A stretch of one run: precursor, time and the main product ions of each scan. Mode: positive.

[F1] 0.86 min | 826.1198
1) 188.071|22
2) 189.074|3
3) 203.053|3
4) 203.138|7
5) 205.096|13
6) 622.028|100
7) 623.030|12
8) 624.037|3

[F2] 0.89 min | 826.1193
1) 188.070|23
2) 203.054|2
3) 203.138|4
4) 205.096|12
5) 622.030|100
6) 623.032|16

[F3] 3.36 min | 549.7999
1) 70.066|15
2) 115.084|6
3) 116.069|17
4) 141.101|39
5) 169.096|100
6) 170.101|9
7) 187.109|18
8) 238.156|6
9) 240.135|30
10) 241.138|8
11) 266.148|19
12) 283.174|7
13) 284.165|16
14) 301.670|9
15) 302.174|6
16) 309.193|11
17) 311.165|6
18) 337.188|67
19) 338.190|14
20) 406.241|6
21) 408.230|16
22) 477.282|7
23) 479.262|11
24) 505.278|33
25) 506.279|12

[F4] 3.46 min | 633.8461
1) 70.064|11
2) 116.069|27
3) 141.101|41
4) 142.104|7
5) 169.097|100
6) 170.098|7
7) 187.107|20
8) 212.142|6
9) 240.134|45
10) 241.138|6
11) 266.151|38
12) 267.154|6
13) 283.176|8
14) 284.159|34
15) 285.160|7
16) 309.191|10
17) 311.172|20
18) 337.186|80
19) 338.188|17
20) 408.225|18
21) 434.241|9
22) 452.254|9
23) 477.286|9
24) 479.259|10
25) 505.276|43
26) 506.278|15
27) 576.319|5
28) 620.333|5

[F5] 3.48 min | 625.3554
1) 169.133|2
2) 197.128|2
3) 227.103|2
4) 286.176|8
5) 331.953|2
6) 393.969|3
7) 415.972|3
8) 455.989|3
9) 475.994|4
10) 477.989|6
11) 540.006|13
12) 541.007|3
13) 558.016|4
14) 622.029|100
15) 623.032|27
16) 625.356|5

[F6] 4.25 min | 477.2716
1) 109.078|4
2) 126.101|3
3) 149.133|4
4) 153.067|3
5) 170.092|16
6) 195.137|6
7) 197.137|5
8) 206.089|3
9) 219.138|3
10) 240.119|2
11) 241.128|29
12) 242.131|3
13) 405.182|2
14) 420.200|3
15) 459.261|4
16) 477.271|100

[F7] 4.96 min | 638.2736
1) 130.049|16
2) 131.045|7
3) 160.006|4
4) 162.021|12
5) 177.032|100
6) 178.035|6
7) 179.048|52
8) 180.050|5
9) 231.043|9
10) 233.059|11
11) 267.176|3
12) 275.109|3
13) 283.168|10
14) 285.184|26
15) 286.187|7
16) 288.065|11
17) 306.075|21
18) 308.091|47
19) 309.093|10
20) 317.158|14
21) 318.155|4
22) 463.226|6
23) 517.234|4
24) 563.245|4
25) 592.268|15
26) 593.272|8
27) 636.261|4
28) 638.272|8

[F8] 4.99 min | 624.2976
1) 393.970|2
2) 455.987|2
3) 475.994|3
4) 477.990|4
5) 540.006|12
6) 558.018|4
7) 622.029|100

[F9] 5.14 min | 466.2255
1) 88.021|34
2) 134.026|100
3) 135.029|3
4) 136.023|5
5) 191.105|5
6) 205.122|4
7) 217.123|2
8) 245.153|10
9) 246.160|3
10) 283.167|4
11) 287.200|13
12) 288.202|4

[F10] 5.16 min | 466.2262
1) 88.021|39
2) 134.026|100
3) 135.031|4
4) 136.025|4
5) 149.057|4
6) 191.111|6
7) 205.123|5
8) 245.155|11
9) 287.200|11

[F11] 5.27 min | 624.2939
1) 393.971|3
2) 455.988|3
3) 475.994|3
4) 477.990|5
5) 540.006|12
6) 558.016|5
7) 622.029|100

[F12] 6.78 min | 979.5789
1) 155.010|6
2) 198.052|5
3) 216.063|11
4) 263.238|3
5) 269.226|3
6) 287.235|8
7) 306.279|5
8) 330.278|8
9) 337.274|66
10) 338.279|17
11) 339.281|4
12) 361.273|79
13) 362.276|15
14) 417.244|4
15) 441.244|4
16) 457.234|3
17) 460.281|17
18) 461.290|4
19) 478.292|75
20) 479.296|21
21) 480.298|4
22) 484.282|19
23) 485.284|6
24) 500.276|8
25) 502.292|100
26) 503.295|31
27) 504.297|5
28) 542.322|6

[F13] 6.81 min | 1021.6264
1) 104.106|7
2) 184.073|16
3) 502.332|4
4) 520.340|100
5) 521.343|31
6) 522.347|6
7) 542.323|2
8) 544.342|3

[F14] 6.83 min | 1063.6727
1) 104.106|28
2) 184.073|36
3) 483.249|25
4) 484.252|6
5) 502.329|4
6) 520.340|100
7) 521.343|28
8) 522.346|5
9) 526.329|4
10) 534.355|2
11) 542.323|67
12) 543.326|19
13) 544.340|90
14) 545.343|28
15) 546.347|5
16) 1061.656|11
17) 1063.673|24

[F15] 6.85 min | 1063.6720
1) 104.106|27
2) 184.072|28
3) 483.244|35
4) 484.250|9
5) 502.331|3
6) 520.341|77
7) 521.340|18
8) 522.349|5
9) 542.323|100
10) 543.326|27
11) 544.339|54
12) 545.341|17
13) 546.342|2
14) 566.325|4
15) 1061.657|15
16) 1063.674|11

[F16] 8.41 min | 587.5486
1) 558.027|4
2) 587.549|100

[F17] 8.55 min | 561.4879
1) 81.069|17
2) 83.085|28
3) 95.085|46
4) 97.101|47
5) 109.101|49
6) 111.116|30
7) 119.085|25
8) 121.100|24
9) 123.116|39
10) 133.101|36
11) 135.116|30
12) 137.131|21
13) 147.117|44
14) 149.132|35
15) 151.111|28
16) 161.132|36
17) 163.148|26
18) 165.127|21
19) 175.148|35
20) 179.143|21
21) 189.163|20
22) 193.158|20
23) 245.225|97
24) 246.229|22
25) 263.237|100
26) 264.241|25
27) 543.477|26
28) 561.489|83

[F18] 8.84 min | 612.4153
1) 301.211|17
2) 612.415|100

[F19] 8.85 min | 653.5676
1) 301.215|4
2) 337.271|100
3) 338.274|16
4) 339.286|74
5) 340.293|13

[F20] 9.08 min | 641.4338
1) 641.433|100

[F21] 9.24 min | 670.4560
1) 128.953|4
2) 670.458|100

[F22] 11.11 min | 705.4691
1) 90.976|2
2) 200.954|3
3) 216.920|3
4) 226.948|2
5) 637.480|100
6) 638.484|55
7) 639.490|14

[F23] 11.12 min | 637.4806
1) 158.963|5
2) 200.951|4
3) 226.951|5
4) 317.875|5
5) 637.482|100

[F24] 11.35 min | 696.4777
1) 158.961|7
2) 226.950|9
3) 317.878|7
4) 443.824|6
5) 560.503|100
6) 561.459|5
7) 561.508|32
8) 562.503|19

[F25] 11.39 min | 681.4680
1) 90.978|3
2) 613.480|100
3) 614.483|42
4) 615.485|11

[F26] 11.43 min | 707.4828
1) 90.975|3
2) 200.954|3
3) 639.496|100
4) 640.499|48
5) 641.499|11

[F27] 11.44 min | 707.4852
1) 90.977|3
2) 639.497|100
3) 640.501|44
4) 641.505|11

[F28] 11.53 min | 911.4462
1) 90.976|12
2) 158.965|20
3) 226.951|100
4) 294.940|5
5) 639.498|10
6) 640.499|5

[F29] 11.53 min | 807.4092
1) 359.264|4
2) 639.495|100
3) 640.500|61
4) 641.501|12

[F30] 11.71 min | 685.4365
1) 685.437|100

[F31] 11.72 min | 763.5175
1) 59.061|6
2) 101.070|100
3) 102.075|7
4) 216.923|5
5) 226.951|16
6) 317.876|5
7) 639.493|11
8) 692.536|6

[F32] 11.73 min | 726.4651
1) 685.437|100
2) 686.440|48
3) 687.444|10

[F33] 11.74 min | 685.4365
1) 685.437|100

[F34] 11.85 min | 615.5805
1) 218.919|1
2) 615.581|100

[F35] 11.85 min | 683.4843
1) 615.497|100
2) 616.501|38
3) 617.501|10
4) 618.505|2

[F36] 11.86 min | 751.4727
1) 158.962|3
2) 615.497|100
3) 616.499|41
4) 617.505|13

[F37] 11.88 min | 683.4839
1) 90.977|3
2) 615.496|100
3) 616.500|43
4) 617.502|8

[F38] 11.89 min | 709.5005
1) 641.511|100
2) 642.516|44
3) 643.518|13
4) 706.140|6

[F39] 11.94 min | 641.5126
1) 641.338|2
2) 641.512|100
3) 641.598|2

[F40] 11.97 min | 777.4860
1) 90.976|3
2) 641.512|100
3) 642.515|44
4) 643.518|13

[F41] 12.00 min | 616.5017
1) 313.262|5
2) 337.275|4
3) 359.257|9
4) 616.499|100

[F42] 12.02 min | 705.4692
1) 641.513|100
2) 642.507|18
3) 705.464|19

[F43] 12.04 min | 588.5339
1) 587.548|25
2) 588.534|100

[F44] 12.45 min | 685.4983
1) 90.976|2
2) 301.207|2
3) 617.511|100
4) 618.514|40
5) 619.520|9

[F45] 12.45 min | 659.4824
1) 590.553|6
2) 591.495|100
3) 592.504|32
4) 593.495|12

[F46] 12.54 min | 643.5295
1) 640.441|5
2) 643.528|100

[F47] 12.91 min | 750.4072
1) 158.961|5
2) 226.951|7
3) 709.380|100
4) 710.383|57
5) 711.381|45
6) 712.378|20
7) 713.399|5

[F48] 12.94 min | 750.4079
1) 158.967|2
2) 226.951|4
3) 263.952|2
4) 368.952|2
5) 617.557|2
6) 693.351|3
7) 709.380|100
8) 710.269|2
9) 710.385|51
10) 711.381|52
11) 712.383|21
12) 713.388|3

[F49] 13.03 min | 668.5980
1) 158.964|15
2) 200.948|5
3) 226.950|26
4) 295.896|4
5) 311.296|6
6) 668.598|100

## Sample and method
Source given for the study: food metagenome
Instrument: maXis
Study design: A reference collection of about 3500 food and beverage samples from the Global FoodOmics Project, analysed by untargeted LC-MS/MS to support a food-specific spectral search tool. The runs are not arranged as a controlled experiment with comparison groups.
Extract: ethanol
Method: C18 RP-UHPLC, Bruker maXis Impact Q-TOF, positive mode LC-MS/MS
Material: food and beverage
Dataset: Global Foodomics dataset 3500
